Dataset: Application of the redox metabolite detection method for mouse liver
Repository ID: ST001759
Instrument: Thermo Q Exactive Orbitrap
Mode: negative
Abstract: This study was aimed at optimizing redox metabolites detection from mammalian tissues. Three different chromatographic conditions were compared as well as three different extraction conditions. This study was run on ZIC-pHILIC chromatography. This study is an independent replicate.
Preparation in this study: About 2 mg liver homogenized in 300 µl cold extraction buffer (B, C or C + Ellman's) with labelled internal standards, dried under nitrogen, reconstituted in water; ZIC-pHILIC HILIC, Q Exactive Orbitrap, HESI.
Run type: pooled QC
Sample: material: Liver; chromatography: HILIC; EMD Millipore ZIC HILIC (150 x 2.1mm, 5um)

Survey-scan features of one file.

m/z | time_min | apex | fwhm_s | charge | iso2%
94.982 | 3.75 | 2.4e6 | 7 | - | -
494.900 | 3.75 | 7.3e5 | 12 | - | -
202.990 | 3.75 | 6.6e5 | 13 | - | -
262.993 | 3.75 | 6.0e5 | 21 | - | -
396.966 | 3.78 | 4.5e7 | 27 | - | -
107.993 | 3.78 | 4.1e6 | 15 | - | -
155.002 | 3.78 | 3.1e6 | 9 | - | -
793.956 | 3.78 | 2.6e6 | 6 | - | -
244.977 | 3.78 | 2.3e6 | 21 | - | -
215.998 | 3.78 | 1.9e6 | 21 | - | -
162.004 | 3.78 | 1.5e6 | 25 | - | -
321.991 | 3.78 | 1.1e6 | 14 | - | -
174.004 | 3.78 | 9.9e5 | 21 | - | -
177.982 | 3.78 | 9.5e5 | 23 | - | -
492.941 | 3.78 | 7.9e5 | 7 | - | -
262.000 | 3.78 | 7.0e5 | 22 | - | -
257.973 | 3.80 | 2.0e7 | 4 | - | -
242.986 | 3.80 | 5.3e6 | 21 | 1 | -
153.993 | 3.80 | 4.6e6 | 7 | - | -
233.983 | 3.80 | 2.9e6 | 4 | - | -
261.978 | 3.80 | 1.7e6 | 7 | - | -
256.978 | 3.80 | 9.1e5 | 7 | - | -
241.978 | 3.80 | 6.9e5 | 4 | - | -
212.987 | 3.80 | 6.7e5 | 21 | - | -
229.019 | 3.80 | 6.5e5 | 16 | - | -
311.174 | 3.80 | 5.7e5 | 3 | - | -
176.986 | 3.80 | 5.5e5 | 18 | - | -
396.945 | 3.82 | 1.0e6 | 7 | - | -
262.987 | 3.82 | 8.1e5 | 11 | - | -
394.987 | 3.83 | 1.9e8 | 5 | - | -
258.996 | 3.83 | 6.4e7 | 4 | - | -
259.996 | 3.83 | 3.5e7 | 3 | - | -
138.994 | 3.83 | 7.7e6 | 6 | - | -
303.989 | 3.83 | 5.9e6 | 6 | - | -
231.000 | 3.83 | 5.4e6 | 6 | - | -
308.004 | 3.83 | 3.3e6 | 6 | - | -
308.996 | 3.83 | 3.1e6 | 4 | - | -
227.015 | 3.83 | 2.8e6 | 3 | - | -
275.977 | 3.83 | 2.7e6 | 6 | - | -
276.987 | 3.83 | 2.1e6 | 19 | - | -
198.004 | 3.83 | 1.9e6 | 7 | - | -
87.886 | 3.83 | 1.5e6 | 19 | - | -
352.987 | 3.83 | 1.0e6 | 9 | - | -
200.016 | 3.83 | 1.0e6 | 10 | - | -
794.950 | 3.83 | 9.7e5 | 10 | - | -
277.988 | 3.83 | 8.7e5 | 4 | - | -
214.998 | 3.83 | 8.6e5 | 18 | - | -
305.984 | 3.83 | 8.5e5 | 9 | - | -
124.000 | 3.83 | 8.2e5 | 19 | - | -
184.026 | 3.83 | 6.4e5 | 12 | - | -
257.983 | 3.85 | 1.0e9 | 6 | 1 | 10
229.987 | 3.85 | 1.0e8 | 6 | 1 | 9
306.986 | 3.85 | 7.6e7 | 4 | - | -
273.977 | 3.85 | 2.0e7 | 4 | - | -
122.992 | 3.85 | 1.7e7 | 7 | - | -
227.006 | 3.85 | 6.3e6 | 6 | - | -
232.975 | 3.85 | 6.1e6 | 6 | - | -
308.982 | 3.85 | 5.9e6 | 6 | - | -
242.983 | 3.85 | 5.2e6 | 6 | - | -
228.013 | 3.85 | 3.6e6 | 3 | - | -
216.982 | 3.85 | 2.2e6 | 21 | - | -
151.983 | 3.85 | 1.6e6 | 25 | - | -
164.991 | 3.85 | 1.0e6 | 18 | - | -
226.000 | 3.85 | 9.5e5 | 17 | - | -
234.987 | 3.85 | 6.0e5 | 6 | - | -
259.957 | 3.87 | 6.5e5 | 6 | - | -
138.988 | 3.88 | 1.3e8 | 7 | 1 | 5
152.991 | 3.88 | 7.1e7 | 15 | 1 | 5
153.999 | 3.88 | 5.2e7 | 16 | - | -
169.994 | 3.88 | 4.5e7 | 16 | - | -
197.989 | 3.88 | 4.4e7 | 22 | - | -
303.979 | 3.88 | 1.5e7 | 22 | 1 | 10
110.993 | 3.88 | 1.3e7 | 13 | - | -
196.982 | 3.88 | 1.1e7 | 23 | - | -
200.020 | 3.88 | 8.0e6 | 22 | 1 | -
232.977 | 3.88 | 7.5e6 | 11 | - | -
138.022 | 3.88 | 6.0e6 | 25 | - | -
227.008 | 3.88 | 6.0e6 | 19 | - | -
228.016 | 3.88 | 4.3e6 | 12 | - | -
172.025 | 3.88 | 3.3e6 | 16 | - | -
230.985 | 3.88 | 2.6e6 | 12 | - | -
155.995 | 3.88 | 2.5e6 | 16 | - | -
94.982 | 3.88 | 2.4e6 | 6 | - | -
203.998 | 3.88 | 2.4e6 | 23 | - | -
277.979 | 3.88 | 2.3e6 | 21 | - | -
217.990 | 3.88 | 2.2e6 | 19 | - | -
204.982 | 3.88 | 2.0e6 | 25 | - | -
199.985 | 3.88 | 2.0e6 | 23 | - | -
245.985 | 3.88 | 1.7e6 | 13 | - | -
201.994 | 3.88 | 1.6e6 | 18 | - | -
175.012 | 3.88 | 1.3e6 | 21 | - | -
214.990 | 3.88 | 1.2e6 | 19 | - | -
286.976 | 3.88 | 5.6e5 | 4 | - | -
257.986 | 3.90 | 1.0e9 | 19 | 1 | 9
394.971 | 3.90 | 6.0e8 | 26 | 1 | -
229.990 | 3.90 | 1.0e8 | 9 | 1 | -
790.953 | 3.90 | 3.2e7 | 26 | 1 | 23
275.984 | 3.90 | 2.2e7 | 22 | - | -
273.980 | 3.90 | 1.9e7 | 22 | 1 | -
307.994 | 3.90 | 9.8e6 | 23 | - | -
